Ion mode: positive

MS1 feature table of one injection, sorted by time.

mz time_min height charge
217.101 17.17 2.5e1 -
596.611 17.17 8.3e1 -
420.321 17.17 6.0e1 -
430.913 17.17 5.9e1 -
659.619 17.17 5.4e1 -
522.490 17.17 4.8e1 -
705.705 17.17 4.0e1 -
215.126 17.17 3.2e1 -
598.528 17.17 3.1e1 -
527.539 17.17 2.7e1 -
618.590 17.18 9.6e1 -
660.632 17.18 8.7e1 -
666.678 17.18 6.4e1 -
603.555 17.18 6.4e1 -
663.648 17.18 6.2e1 -
536.514 17.18 5.9e1 -
628.570 17.18 5.4e1 -
675.642 17.18 5.1e1 -
689.656 17.18 5.1e1 -
539.524 17.18 3.6e1 -
494.465 17.18 2.8e1 -
619.436 17.18 2.5e1 -
662.655 17.19 9.1e1 -
623.619 17.19 7.5e1 -
621.599 17.19 7.2e1 -
718.697 17.19 5.7e1 -
577.537 17.19 5.6e1 -
560.515 17.19 5.2e1 -
679.675 17.19 4.8e1 -
551.526 17.19 4.7e1 -
629.575 17.19 4.7e1 -
626.564 17.19 4.6e1 -
542.560 17.19 3.4e1 -
685.628 17.19 3.4e1 -
532.477 17.19 2.5e1 -
491.417 17.19 2.1e1 -
588.539 17.20 6.1e1 -
601.536 17.20 5.3e1 -
589.543 17.20 4.9e1 -
683.634 17.20 4.2e1 -
654.591 17.20 4.0e1 -
750.714 17.20 3.5e1 -
752.711 17.20 3.2e1 -
186.151 17.20 2.4e1 -
365.883 17.20 2.1e1 -
421.330 17.21 8.9e1 -
649.636 17.21 6.4e1 -
600.553 17.21 4.6e1 -
738.696 17.21 4.2e1 -
535.490 17.21 3.7e1 -
530.834 17.21 2.2e1 -
860.606 17.21 2.2e1 -
616.566 17.22 8.5e1 -
265.965 17.22 8.4e1 -
720.704 17.22 6.3e1 -
724.676 17.22 4.3e1 -
613.536 17.22 4.2e1 -
469.920 17.22 3.9e1 -
699.652 17.22 2.6e1 -
545.478 17.22 2.5e1 -
839.622 17.22 2.1e1 -
676.667 17.23 9.3e1 -
660.641 17.23 8.4e1 -
630.589 17.23 7.7e1 -
651.650 17.23 5.6e1 -
680.692 17.23 4.9e1 -
679.661 17.23 4.7e1 -
569.579 17.23 3.7e1 -
537.511 17.23 3.6e1 -
658.624 17.23 7.6e1 -
602.558 17.23 7.4e1 -
621.609 17.23 7.3e1 -
686.643 17.23 6.1e1 -
631.585 17.23 5.7e1 -
548.517 17.23 5.6e1 -
553.548 17.23 4.8e1 -
586.533 17.23 4.3e1 -
182.189 17.23 3.4e1 -
569.470 17.23 2.6e1 -
144.984 17.24 6.5e1 -
443.335 17.24 6.2e1 -
722.702 17.24 5.5e1 -
671.615 17.24 5.2e1 -
524.512 17.24 5.1e1 -
625.645 17.24 4.2e1 -
561.507 17.24 3.9e1 -
304.973 17.24 3.4e1 -
566.882 17.24 3.0e1 -
484.488 17.24 2.9e1 -
713.669 17.24 2.8e1 -
590.557 17.25 8.1e1 -
676.654 17.25 7.6e1 -
656.604 17.25 5.8e1 -
670.622 17.25 5.7e1 -
642.587 17.25 5.6e1 -
706.701 17.25 5.5e1 -
641.577 17.25 4.4e1 -
686.510 17.25 4.4e1 -
669.619 17.25 4.3e1 -
535.501 17.25 3.2e1 -
215.126 17.25 3.1e1 -
590.561 17.26 8.8e1 -
546.499 17.26 4.9e1 -
575.524 17.26 4.2e1 -
731.689 17.26 3.4e1 -
492.448 17.26 2.3e1 -
596.603 17.27 9.3e1 -
644.602 17.27 8.3e1 -
688.651 17.27 8.0e1 -
540.544 17.27 6.7e1 -
399.311 17.27 5.6e1 1
643.592 17.27 4.3e1 -
744.716 17.27 4.1e1 -
539.534 17.27 3.9e1 -
496.482 17.27 3.2e1 -
754.718 17.27 2.4e1 -
664.658 17.28 9.5e1 1
677.658 17.28 5.6e1 -
710.662 17.28 5.3e1 -
712.661 17.28 4.7e1 -
960.571 17.28 4.3e1 -
570.596 17.28 4.1e1 1
726.686 17.28 4.1e1 -
573.518 17.28 3.6e1 -
752.717 17.28 2.7e1 -
861.672 17.28 2.5e1 -
527.528 17.28 2.5e1 -
480.459 17.28 2.4e1 -
702.872 17.28 2.2e1 -
530.840 17.28 2.1e1 -
554.555 17.28 7.5e1 -
628.579 17.28 6.1e1 -
443.329 17.28 5.5e1 -
670.613 17.28 5.1e1 -
698.650 17.28 4.5e1 -
572.503 17.28 3.9e1 -
585.512 17.28 3.4e1 -
506.465 17.28 2.7e1 -
552.545 17.29 9.3e1 -
646.628 17.29 8.8e1 -
658.619 17.29 8.6e1 -
564.546 17.29 8.6e1 -
595.595 17.29 7.7e1 -
565.543 17.29 6.0e1 -
684.634 17.29 5.1e1 -
673.641 17.29 4.6e1 -
629.557 17.29 4.6e1 -
558.499 17.29 3.5e1 -
530.459 17.29 2.1e1 -
538.533 17.30 7.2e1 -
702.663 17.30 6.7e1 -
672.631 17.30 6.5e1 -
574.532 17.30 6.0e1 -
526.532 17.30 5.2e1 -
671.627 17.30 4.8e1 -
469.926 17.30 3.9e1 -
575.408 17.30 3.4e1 -
773.787 17.30 2.4e1 -
750.513 17.30 2.1e1 -
674.649 17.31 8.1e1 -
704.695 17.31 6.5e1 -
617.562 17.31 5.9e1 -
413.267 17.31 5.6e1 -
686.521 17.31 5.4e1 -
613.543 17.31 4.7e1 -
487.364 17.31 4.6e1 -
555.571 17.31 3.9e1 -
541.541 17.31 3.0e1 -
666.669 17.32 8.1e1 -
607.593 17.32 7.2e1 -
654.612 17.32 5.8e1 -
589.540 17.32 5.2e1 -
722.689 17.32 5.1e1 -
401.942 17.32 3.3e1 -
542.563 17.32 3.3e1 -
514.528 17.32 2.6e1 -
557.481 17.32 2.5e1 -
761.725 17.32 2.4e1 -
730.706 17.33 5.0e1 -
629.567 17.33 4.1e1 -
719.696 17.33 3.5e1 -
585.496 17.33 2.9e1 -
809.853 17.33 2.1e1 -
580.581 17.34 9.7e1 -
582.591 17.34 8.9e1 1
630.579 17.34 8.8e1 -
678.670 17.34 8.5e1 -
688.662 17.34 7.0e1 -
565.549 17.34 5.3e1 -
549.506 17.34 3.7e1 -
909.652 17.34 2.4e1 -
616.577 17.34 8.6e1 -
645.601 17.34 7.0e1 -
640.573 17.34 4.7e1 -
601.548 17.34 4.7e1 -
653.673 17.34 3.8e1 -
355.284 17.34 3.3e1 -
498.891 17.34 2.7e1 -
528.548 17.34 2.5e1 -
265.963 17.35 9.5e1 -
524.517 17.35 6.6e1 -
510.493 17.35 5.6e1 1
724.696 17.35 5.5e1 -
587.526 17.35 4.9e1 -
362.927 17.35 4.8e1 -
697.642 17.35 4.5e1 -
612.551 17.35 3.8e1 -
597.617 17.35 3.8e1 -
687.520 17.35 3.7e1 -
546.491 17.35 3.5e1 -
602.556 17.36 7.6e1 -
651.666 17.36 5.2e1 -
551.523 17.36 3.9e1 -
521.484 17.36 3.2e1 -
545.476 17.36 2.8e1 -
656.607 17.37 5.0e1 -
421.327 17.37 5.0e1 -
537.507 17.37 3.9e1 -
569.586 17.37 3.5e1 -
570.485 17.37 3.2e1 -
509.479 17.37 2.6e1 -
533.476 17.37 2.6e1 -
605.900 17.37 2.3e1 -
609.602 17.38 7.7e1 -
554.562 17.38 7.0e1 -
659.623 17.38 5.0e1 -
589.535 17.38 5.0e1 -
699.655 17.38 3.9e1 -
669.608 17.38 3.7e1 -
593.573 17.39 7.9e1 -
666.691 17.39 5.7e1 -
603.551 17.39 5.6e1 -
700.671 17.39 4.3e1 -
570.586 17.39 4.3e1 -
539.527 17.39 4.2e1 -
751.745 17.39 2.1e1 -
550.532 17.39 6.6e1 -
273.167 17.39 5.5e1 -
659.612 17.39 5.3e1 -
722.678 17.39 5.1e1 -
599.526 17.39 4.4e1 -
549.518 17.39 4.1e1 -
535.497 17.39 3.9e1 -
547.497 17.39 3.7e1 -
401.931 17.39 3.2e1 -
700.531 17.39 2.8e1 -
634.863 17.39 2.4e1 -
326.878 17.39 2.2e1 -
503.422 17.39 2.2e1 -
610.623 17.40 9.7e1 -
688.654 17.40 8.2e1 -
579.554 17.40 7.6e1 -
728.704 17.40 4.7e1 -
560.507 17.40 4.4e1 -
724.681 17.40 4.2e1 -
469.932 17.40 4.1e1 -
598.625 17.40 3.9e1 -
339.340 17.40 2.2e1 -
482.463 17.40 2.2e1 -
660.632 17.41 9.3e1 -
686.516 17.41 6.5e1 -
591.556 17.41 6.0e1 -
526.524 17.41 5.3e1 -
696.652 17.41 5.3e1 -
651.649 17.41 4.6e1 -
772.706 17.41 3.3e1 -
541.553 17.41 3.2e1 -
528.548 17.41 2.3e1 -
672.632 17.42 6.4e1 -
563.525 17.42 5.3e1 -
710.664 17.42 4.6e1 -
686.664 17.42 4.5e1 -
687.505 17.42 2.8e1 -
514.535 17.42 2.4e1 -
576.545 17.43 8.0e1 -
638.649 17.43 7.9e1 -
676.670 17.43 7.3e1 -
588.542 17.43 6.8e1 -
548.511 17.43 5.6e1 -
1001.482 17.43 5.3e1 -
546.506 17.43 4.5e1 -
886.617 17.43 2.8e1 -
507.472 17.43 2.4e1 -
793.425 17.44 9.3e1 -
833.458 17.44 7.7e1 -
550.525 17.44 7.0e1 -
794.440 17.44 6.0e1 -
1221.736 17.44 5.9e1 -
766.495 17.44 5.7e1 -
567.569 17.44 5.3e1 -
702.677 17.44 5.2e1 -
707.392 17.44 5.0e1 -
839.454 17.44 4.5e1 -
551.537 17.44 3.7e1 -
584.513 17.44 3.3e1 -
807.580 17.44 3.2e1 -
523.499 17.44 2.8e1 -
713.651 17.44 2.3e1 -
597.496 17.44 2.1e1 -
524.510 17.45 5.3e1 -
560.512 17.45 5.1e1 -
685.633 17.45 4.5e1 -
726.690 17.45 3.3e1 -
754.711 17.45 3.2e1 -
558.504 17.45 2.3e1 -
692.686 17.45 8.0e1 -
664.671 17.45 8.0e1 -
591.554 17.45 5.6e1 -
642.593 17.45 5.4e1 -
677.651 17.45 5.2e1 -
522.493 17.45 4.6e1 -
712.667 17.45 4.5e1 -
629.571 17.45 4.5e1 -
518.463 17.45 3.0e1 -
715.673 17.45 2.8e1 -
339.345 17.45 2.3e1 -
649.636 17.46 7.5e1 -
562.522 17.46 6.7e1 -
628.569 17.46 5.9e1 -
659.618 17.46 5.5e1 -
581.575 17.46 5.5e1 -
601.536 17.46 5.1e1 -
598.534 17.46 4.1e1 -
701.664 17.46 3.3e1 -
717.701 17.46 3.1e1 -
760.733 17.46 2.9e1 -
487.363 17.46 2.3e1 -
596.606 17.47 9.5e1 -
720.701 17.47 6.2e1 -
413.273 17.47 4.8e1 -
542.552 17.47 3.5e1 -
719.728 17.47 3.5e1 -
571.501 17.47 3.5e1 -
959.560 17.47 3.1e1 -
566.561 17.48 9.6e1 -
649.631 17.48 8.3e1 -
661.636 17.48 6.7e1 -
577.545 17.48 5.6e1 -
742.692 17.48 4.2e1 -
521.491 17.48 3.0e1 -
531.468 17.48 2.8e1 -
484.481 17.48 2.4e1 -
582.587 17.49 8.2e1 -
686.653 17.49 7.3e1 -
704.680 17.49 6.7e1 -
538.527 17.49 6.7e1 1
602.559 17.49 6.5e1 -
657.601 17.49 5.7e1 -
670.616 17.49 5.0e1 -
587.517 17.49 4.3e1 -
641.572 17.49 4.0e1 -
573.510 17.49 3.9e1 -
533.471 17.49 3.6e1 -
699.654 17.49 3.4e1 -
598.630 17.49 2.8e1 -
575.410 17.49 2.3e1 -
798.771 17.49 2.2e1 -
505.436 17.49 2.1e1 -
619.589 17.50 7.5e1 -
666.671 17.50 7.0e1 -
565.545 17.50 6.1e1 -
708.690 17.50 5.7e1 -
603.561 17.50 5.5e1 -
551.524 17.50 4.1e1 -
520.484 17.50 4.1e1 -
542.566 17.50 3.0e1 -
443.322 17.50 2.4e1 -
644.604 17.50 8.8e1 -
638.634 17.50 7.9e1 -
568.570 17.50 7.4e1 -
621.604 17.50 7.1e1 -
607.588 17.50 7.0e1 -
273.171 17.50 5.5e1 -
615.551 17.50 4.6e1 -
655.596 17.50 4.4e1 -
508.482 17.50 3.5e1 -
727.670 17.50 2.4e1 -
687.508 17.50 2.1e1 -
676.659 17.51 8.8e1 1
582.594 17.51 7.9e1 -
718.696 17.51 6.5e1 -
631.591 17.51 5.8e1 -
665.665 17.51 5.7e1 -
563.528 17.51 5.1e1 -
575.528 17.51 4.3e1 -
528.547 17.51 3.2e1 -
886.631 17.51 2.1e1 -
674.650 17.52 7.8e1 -
616.571 17.52 7.8e1 -
630.580 17.52 6.9e1 -
647.620 17.52 6.7e1 -
605.569 17.52 6.3e1 -
536.515 17.52 6.1e1 -
700.658 17.52 5.2e1 -
656.600 17.52 5.2e1 -
546.493 17.52 3.9e1 -
752.704 17.52 3.5e1 -
304.977 17.52 3.3e1 -
762.742 17.52 3.2e1 -
215.128 17.52 2.9e1 -
